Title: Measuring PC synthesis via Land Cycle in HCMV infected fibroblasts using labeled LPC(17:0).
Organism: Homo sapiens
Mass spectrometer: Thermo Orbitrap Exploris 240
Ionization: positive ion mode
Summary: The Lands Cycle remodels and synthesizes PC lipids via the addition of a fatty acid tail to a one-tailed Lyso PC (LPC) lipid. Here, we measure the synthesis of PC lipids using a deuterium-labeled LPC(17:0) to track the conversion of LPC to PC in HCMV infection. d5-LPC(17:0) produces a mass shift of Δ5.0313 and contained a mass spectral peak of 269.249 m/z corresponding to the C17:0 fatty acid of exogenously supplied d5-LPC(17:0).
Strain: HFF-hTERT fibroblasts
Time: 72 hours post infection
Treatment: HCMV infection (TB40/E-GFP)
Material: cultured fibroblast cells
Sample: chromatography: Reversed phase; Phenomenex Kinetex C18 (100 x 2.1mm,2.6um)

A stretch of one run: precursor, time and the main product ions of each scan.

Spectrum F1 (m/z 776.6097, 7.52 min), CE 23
184.073(100)|185.077(2)|
591.534(7)|776.606(11)

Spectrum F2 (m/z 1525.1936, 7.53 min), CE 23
184.073(100)|198.089(2)|
760.584(56)|761.587(5)|
765.615(57)|766.617(4)|
774.597(3)|779.629(3)|
782.566(5)|787.596(3)|
1525.193(53)

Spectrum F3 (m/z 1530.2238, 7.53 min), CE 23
184.073(95)|764.607(2)|
765.615(100)|766.619(8)|
779.631(5)|782.567(3)|
787.597(8)|1530.225(49)

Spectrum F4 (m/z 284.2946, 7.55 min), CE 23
284.295(100)

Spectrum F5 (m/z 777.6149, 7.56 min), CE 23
184.073(100)|777.615(22)

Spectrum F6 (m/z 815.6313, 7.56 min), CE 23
164.008(3)|184.073(100)|
630.553(3)|674.519(8)|
756.492(5)|772.496(7)|
815.629(23)

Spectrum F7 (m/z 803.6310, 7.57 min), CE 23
86.096(2)|162.956(3)|
184.073(100)|185.077(5)|
744.497(13)|803.642(20)

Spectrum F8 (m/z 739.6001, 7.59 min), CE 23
184.073(100)|361.274(4)|
362.277(4)|680.499(3)|
739.600(24)

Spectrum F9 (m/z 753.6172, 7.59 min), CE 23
184.073(100)|185.077(5)|
186.077(3)|753.614(54)

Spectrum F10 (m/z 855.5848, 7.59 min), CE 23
146.982(2)|604.531(7)|
728.524(27)|787.597(100)|
788.601(3)

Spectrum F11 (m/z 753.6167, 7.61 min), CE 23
184.073(100)|185.077(15)|
613.516(2)

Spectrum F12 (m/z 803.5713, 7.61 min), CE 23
184.073(100)|744.497(5)

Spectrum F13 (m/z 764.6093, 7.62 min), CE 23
184.073(100)|623.538(2)|
764.608(12)

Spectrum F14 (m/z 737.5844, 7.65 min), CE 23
184.073(10)|361.274(3)|
596.565(100)|597.569(2)|
737.587(2)

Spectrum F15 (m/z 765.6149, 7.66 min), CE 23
184.073(100)|765.615(27)

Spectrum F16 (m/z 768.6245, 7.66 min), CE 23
184.073(100)|185.077(27)|
186.078(22)|187.082(2)|
341.305(7)|585.486(3)|
627.534(45)|709.473(5)|
768.627(29)

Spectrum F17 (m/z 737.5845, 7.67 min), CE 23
184.073(8)|203.081(3)|
203.179(3)|269.226(2)|
361.274(61)|378.277(21)|
596.565(10)|597.569(100)

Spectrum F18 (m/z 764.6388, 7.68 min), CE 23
184.073(100)|500.394(3)|
623.538(4)|764.639(58)

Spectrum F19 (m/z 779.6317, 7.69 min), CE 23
184.073(100)|779.630(27)

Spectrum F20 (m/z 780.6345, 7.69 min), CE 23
184.073(100)|185.077(13)|
780.634(29)

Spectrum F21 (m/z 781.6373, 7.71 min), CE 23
184.073(100)|185.077(23)|
186.078(10)|599.499(2)|
641.550(2)|723.492(4)|
781.636(33)

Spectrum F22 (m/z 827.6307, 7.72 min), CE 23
184.073(100)|644.554(3)|
768.550(5)|827.627(29)

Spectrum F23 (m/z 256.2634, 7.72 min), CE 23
256.263(100)

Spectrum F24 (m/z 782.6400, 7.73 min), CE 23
86.097(4)|146.982(6)|
184.073(100)|185.077(26)|
186.078(21)|187.081(2)|
577.518(3)|599.501(18)|
641.550(32)|642.553(3)|
723.492(28)|724.497(2)|
782.640(28)

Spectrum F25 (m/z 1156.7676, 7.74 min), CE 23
184.073(1)|1156.768(100)

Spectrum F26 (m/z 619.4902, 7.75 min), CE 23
619.490(100)

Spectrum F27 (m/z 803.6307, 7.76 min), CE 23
184.073(100)|744.551(4)|
803.629(31)

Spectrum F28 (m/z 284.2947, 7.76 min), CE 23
284.294(100)

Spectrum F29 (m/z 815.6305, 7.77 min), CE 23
184.073(100)|185.077(3)|
756.545(3)|815.626(25)

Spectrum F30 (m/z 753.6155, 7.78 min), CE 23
184.073(100)|753.615(31)

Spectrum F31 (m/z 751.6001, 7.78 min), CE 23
184.073(100)|185.077(2)|
751.601(22)

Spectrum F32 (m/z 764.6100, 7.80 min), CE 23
184.073(100)|185.077(2)|
387.289(7)

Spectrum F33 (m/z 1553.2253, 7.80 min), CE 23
184.073(100)|742.538(4)|
743.541(2)|774.599(54)|
775.603(6)|779.630(60)|
780.633(5)|787.598(3)|
788.614(4)|793.644(3)|
796.582(6)|797.587(3)|
801.612(14)|802.617(5)|
1553.225(53)

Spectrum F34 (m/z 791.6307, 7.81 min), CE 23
184.073(100)|606.554(2)|
791.631(24)

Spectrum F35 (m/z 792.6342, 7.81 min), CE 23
164.008(2)|184.073(100)|
185.077(12)|651.530(4)|
749.508(4)|792.633(24)

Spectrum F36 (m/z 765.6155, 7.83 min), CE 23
184.073(100)|765.615(25)

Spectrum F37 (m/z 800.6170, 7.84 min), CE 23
146.982(2)|184.073(100)|
185.077(2)|617.540(3)|
618.547(4)|741.533(5)|
742.540(7)|800.613(30)

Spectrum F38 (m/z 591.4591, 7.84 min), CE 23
591.459(100)

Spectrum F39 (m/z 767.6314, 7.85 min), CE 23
164.008(2)|184.073(100)|
185.077(12)|186.078(4)|
627.529(3)|709.482(2)

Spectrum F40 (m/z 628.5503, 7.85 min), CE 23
80.041(42)|127.043(36)|
129.119(36)|148.853(36)|
150.951(38)|228.966(100)|
341.306(45)|385.042(44)|
395.358(37)|520.260(42)|
565.316(42)|628.542(74)

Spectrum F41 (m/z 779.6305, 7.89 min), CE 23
184.073(100)|779.631(25)

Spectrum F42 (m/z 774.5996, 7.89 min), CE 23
184.073(100)|774.599(24)

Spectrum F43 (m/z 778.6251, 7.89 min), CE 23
184.073(100)|778.623(13)

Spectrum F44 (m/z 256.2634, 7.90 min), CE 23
256.263(100)

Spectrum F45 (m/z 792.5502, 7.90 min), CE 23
120.966(3)|164.008(16)|
184.073(100)|185.077(10)|
629.550(4)|651.531(35)|
733.514(2)|749.507(29)|
792.546(55)

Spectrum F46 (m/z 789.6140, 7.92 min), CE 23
86.096(5)|146.982(12)|
184.073(71)|185.077(7)|
186.078(3)|584.565(6)|
605.547(4)|606.546(21)|
648.594(2)|730.538(53)|
731.546(2)|746.513(2)|
789.613(100)

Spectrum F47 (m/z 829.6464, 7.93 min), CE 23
184.073(100)|770.574(2)|
829.645(25)

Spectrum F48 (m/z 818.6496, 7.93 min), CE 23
164.008(5)|184.073(100)|
185.077(12)|633.581(4)|
677.547(8)|759.518(11)|
775.524(7)|818.647(19)

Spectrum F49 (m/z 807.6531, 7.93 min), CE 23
86.096(2)|184.073(100)|
185.077(19)|186.078(8)|
624.567(7)|748.561(27)|
749.500(2)|807.647(41)

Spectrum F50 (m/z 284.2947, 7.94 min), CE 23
284.295(100)

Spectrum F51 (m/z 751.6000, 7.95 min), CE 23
184.073(100)|361.274(3)|
610.580(24)|751.601(22)

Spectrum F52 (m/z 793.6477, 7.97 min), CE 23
184.073(100)|793.643(33)

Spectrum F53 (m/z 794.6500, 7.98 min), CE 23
164.008(3)|184.073(100)|
185.077(12)|653.547(2)|
751.522(2)|794.647(27)

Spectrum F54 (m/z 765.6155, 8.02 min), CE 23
184.073(100)|765.616(24)

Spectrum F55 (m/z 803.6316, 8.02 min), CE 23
184.073(100)|185.077(3)|
620.554(4)|744.550(8)|
803.627(37)

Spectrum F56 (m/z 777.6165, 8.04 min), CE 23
184.073(100)|185.077(9)|
186.078(6)|592.538(3)|
636.597(4)|734.518(2)|
777.617(25)

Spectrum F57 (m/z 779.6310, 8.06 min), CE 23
184.073(100)|779.631(25)

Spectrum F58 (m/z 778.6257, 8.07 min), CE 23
184.073(100)|185.077(3)|
262.253(3)|778.624(13)

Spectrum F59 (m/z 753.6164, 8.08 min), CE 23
95.086(3)|164.009(2)|
184.073(76)|185.077(12)|
363.289(39)|364.261(23)|
365.305(4)|377.305(40)|
378.277(10)|391.320(100)|
392.293(11)|613.564(5)|
695.504(14)|711.490(3)|
736.567(3)

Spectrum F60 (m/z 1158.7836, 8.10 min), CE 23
1158.784(100)

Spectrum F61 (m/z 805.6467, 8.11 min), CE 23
184.073(100)|805.644(24)

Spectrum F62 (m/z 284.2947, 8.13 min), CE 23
284.294(100)

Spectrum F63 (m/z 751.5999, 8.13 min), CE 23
88.112(32)|89.115(4)|
146.982(6)|184.073(100)|
605.550(3)|608.393(4)|
627.531(13)|664.455(6)|
751.598(21)
